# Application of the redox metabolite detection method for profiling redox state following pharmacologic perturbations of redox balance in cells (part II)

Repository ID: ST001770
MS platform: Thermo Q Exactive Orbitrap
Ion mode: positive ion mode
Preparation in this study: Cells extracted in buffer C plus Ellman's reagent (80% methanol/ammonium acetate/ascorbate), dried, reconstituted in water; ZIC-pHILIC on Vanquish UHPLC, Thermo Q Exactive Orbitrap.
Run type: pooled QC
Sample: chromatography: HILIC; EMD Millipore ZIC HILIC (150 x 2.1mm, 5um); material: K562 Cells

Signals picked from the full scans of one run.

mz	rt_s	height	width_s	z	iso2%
950.930	539	7.6e5	9	-	-
234.077	539	6.6e5	11	-	-
145.049	539	6.4e5	15	-	-
214.032	539	5.1e5	9	-	-
371.041	539	4.7e5	11	-	-
143.995	539	4.2e5	11	-	-
524.118	539	3.3e5	11	-	-
225.071	539	2.5e5	9	-	-
427.160	539	2.4e5	11	-	-
502.136	541	1.1e6	9	-	-
174.039	541	1.0e6	41	-	-
244.165	541	5.9e5	13	-	-
162.076	541	5.5e5	17	-	-
214.091	541	5.4e5	43	-	-
248.035	541	5.4e5	11	-	-
377.202	541	5.1e5	11	-	-
152.047	541	5.0e5	47	-	-
171.055	541	4.9e5	11	-	-
338.341	541	3.9e5	24	-	-
277.199	541	3.5e5	17	-	-
163.060	541	3.4e5	15	-	-
127.039	541	3.1e5	19	-	-
88.076	541	3.1e5	15	-	-
381.145	541	2.5e5	9	-	-
544.174	541	2.4e5	11	-	-
89.107	541	2.3e5	13	-	-
209.077	541	1.7e5	9	-	-
190.034	541	1.7e5	9	-	-
125.984	541	1.7e5	9	-	-
70.065	541	1.6e5	9	-	-
951.153	543	4.3e5	11	-	-
135.101	543	3.9e5	41	-	-
760.583	543	3.1e5	17	-	-
470.260	543	3.0e5	13	-	-
158.154	543	1.5e5	9	-	-
235.633	545	9.4e5	13	-	-
194.084	545	3.5e5	17	-	-
272.171	545	3.2e5	13	-	-
73.901	545	2.7e5	9	-	-
279.158	545	1.7e5	9	-	-
136.062	548	1.0e6	15	-	-
73.789	548	8.4e5	13	-	-
147.067	548	7.9e5	17	-	-
151.047	548	5.8e5	11	-	-
428.036	548	4.9e5	13	-	-
358.163	548	4.6e5	11	-	-
420.331	548	4.6e5	54	-	-
524.057	548	4.4e5	13	-	-
789.128	548	4.2e5	9	-	-
152.031	548	3.7e5	11	-	-
309.048	548	2.8e5	9	-	-
144.982	548	2.7e5	9	-	-
172.116	548	2.0e5	9	-	-
75.031	548	1.6e5	11	-	-
293.145	550	6.7e5	9	-	-
914.143	550	5.3e5	13	-	-
92.016	550	4.9e5	11	-	-
112.039	550	4.0e5	15	-	-
177.123	550	3.6e5	13	-	-
112.023	550	3.6e5	11	-	-
79.021	550	3.4e5	39	-	-
147.320	550	3.0e5	9	-	-
111.030	550	2.1e5	9	-	-
171.076	552	1.1e6	19	-	-
130.041	552	5.7e5	17	-	-
190.118	552	5.5e5	17	-	-
458.100	552	4.7e5	19	-	-
147.055	552	3.9e5	13	-	-
147.060	552	3.2e5	11	-	-
85.052	552	2.5e5	15	-	-
147.123	554	8.6e5	19	-	-
130.089	554	7.0e5	13	-	-
132.056	554	4.6e5	13	-	-
130.058	554	4.5e5	26	-	-
147.091	554	3.8e5	6	-	-
130.063	554	3.2e5	11	-	-
583.114	554	2.9e5	19	-	-
146.834	554	2.9e5	15	-	-
329.192	554	2.7e5	15	-	-
147.039	554	1.8e5	9	-	-
143.048	556	4.3e5	15	-	-
503.061	556	3.0e5	13	-	-
163.133	556	1.8e5	19	-	-
633.118	558	1.1e6	11	-	-
376.050	558	1.1e6	13	-	-
758.132	558	9.6e5	9	-	-
108.011	558	9.1e5	17	-	-
258.075	558	8.9e5	11	-	-
127.021	558	8.7e5	13	-	-
126.017	558	7.4e5	9	-	-
323.144	558	5.3e5	13	-	-
883.146	558	3.8e5	9	-	-
199.180	558	3.6e5	43	-	-
383.089	558	3.3e5	11	-	-
167.048	558	2.9e5	11	-	-
869.368	558	2.1e5	13	-	-
134.058	560	1.0e6	13	-	-
626.079	560	9.1e5	13	-	-
265.113	560	5.4e5	9	-	-
751.093	560	5.0e5	11	-	-
170.096	560	4.8e5	49	-	-
708.128	560	4.8e5	19	-	-
868.867	560	4.2e5	17	-	-
127.019	560	3.8e5	15	-	-
180.086	560	3.2e5	19	-	-
628.075	560	3.1e5	11	-	-
833.142	560	2.6e5	13	-	-
279.101	560	2.5e5	19	-	-
75.100	560	2.2e5	28	-	-
195.069	560	1.9e5	15	-	-
118.079	560	1.9e5	17	-	-
483.108	560	1.9e5	9	-	-
413.996	560	1.8e5	11	-	-
134.081	560	1.4e5	9	-	-
133.067	563	9.2e5	9	-	-
72.044	563	8.4e5	11	-	-
113.023	563	5.5e5	17	-	-
301.114	563	2.6e5	11	-	-
102.128	563	2.5e5	17	-	-
133.101	563	2.5e5	9	-	-
133.019	563	2.4e5	9	-	-
356.279	563	2.3e5	19	-	-
648.060	563	2.1e5	9	-	-
70.029	563	2.0e5	9	-	-
175.119	563	1.8e5	9	-	-
493.110	563	1.8e5	9	-	-
97.028	563	1.5e5	13	-	-
228.232	563	1.5e5	17	-	-
377.028	563	1.5e5	13	-	-
568.052	563	1.4e5	11	-	-
398.032	565	1.1e6	17	-	-
204.043	565	9.5e5	24	-	-
190.071	565	7.5e5	13	-	-
266.086	565	6.3e5	13	-	-
159.029	565	6.1e5	17	-	-
111.008	565	4.7e5	17	-	-
361.171	565	3.8e5	11	-	-
368.082	565	2.6e5	17	-	-
395.024	565	2.1e5	9	-	-
204.134	565	2.1e5	9	-	-
372.044	565	2.0e5	9	-	-
210.061	565	1.7e5	15	-	-
172.060	565	1.4e5	11	-	-
222.097	565	1.2e5	9	-	-
179.106	565	1.1e5	11	-	-
375.052	567	7.3e5	9	-	-
361.056	567	6.8e5	13	-	-
567.049	567	6.6e5	15	-	-
273.018	567	5.9e5	17	-	-
551.072	567	5.4e5	15	1	-
868.366	567	4.8e5	15	-	-
391.017	567	4.6e5	19	-	-
383.038	567	4.3e5	9	-	-
244.165	567	3.5e5	15	-	-
231.097	567	2.8e5	15	-	-
500.055	567	2.7e5	13	-	-
101.060	567	2.7e5	11	-	-
172.116	567	2.5e5	17	-	-
400.028	567	2.3e5	9	-	-
373.037	567	2.2e5	9	-	-
378.082	567	2.1e5	13	-	-
100.075	567	2.0e5	13	-	-
360.149	567	1.9e5	9	-	-
194.117	567	1.6e5	11	-	-
101.017	567	1.4e5	11	-	-
589.282	567	1.4e5	9	-	-
166.086	567	1.2e5	9	-	-
462.145	567	1.1e5	9	-	-
83.270	567	1.1e5	15	-	-
308.069	567	7.3e4	6	-	-
333.176	569	8.0e5	13	-	-
263.073	569	7.8e5	9	-	-
375.040	569	6.1e5	15	-	-
162.076	569	6.0e5	17	-	-
333.106	569	5.8e5	11	-	-
333.102	569	5.1e5	11	-	-
190.107	569	4.2e5	39	-	-
371.041	569	4.1e5	9	-	-
267.097	569	4.1e5	13	-	-
516.033	569	3.9e5	17	-	-
365.105	569	3.9e5	9	-	-
391.193	569	3.7e5	9	-	-
274.103	569	3.0e5	19	-	-
232.042	569	2.6e5	9	-	-
281.061	569	2.5e5	15	-	-
144.065	569	2.5e5	15	-	-
144.982	569	2.1e5	15	-	-
120.044	569	1.9e5	11	-	-
119.085	569	1.8e5	13	-	-
256.012	569	1.7e5	15	-	-
104.074	569	1.6e5	11	-	-
270.054	569	1.6e5	11	-	-
279.158	569	1.4e5	13	-	-
308.096	569	8.6e4	6	-	-
136.061	571	9.9e5	9	-	-
149.023	571	5.5e5	28	-	-
239.139	571	5.5e5	45	-	-
384.114	571	5.2e5	9	-	-
277.198	571	4.3e5	17	-	-
219.097	571	2.8e5	9	-	-
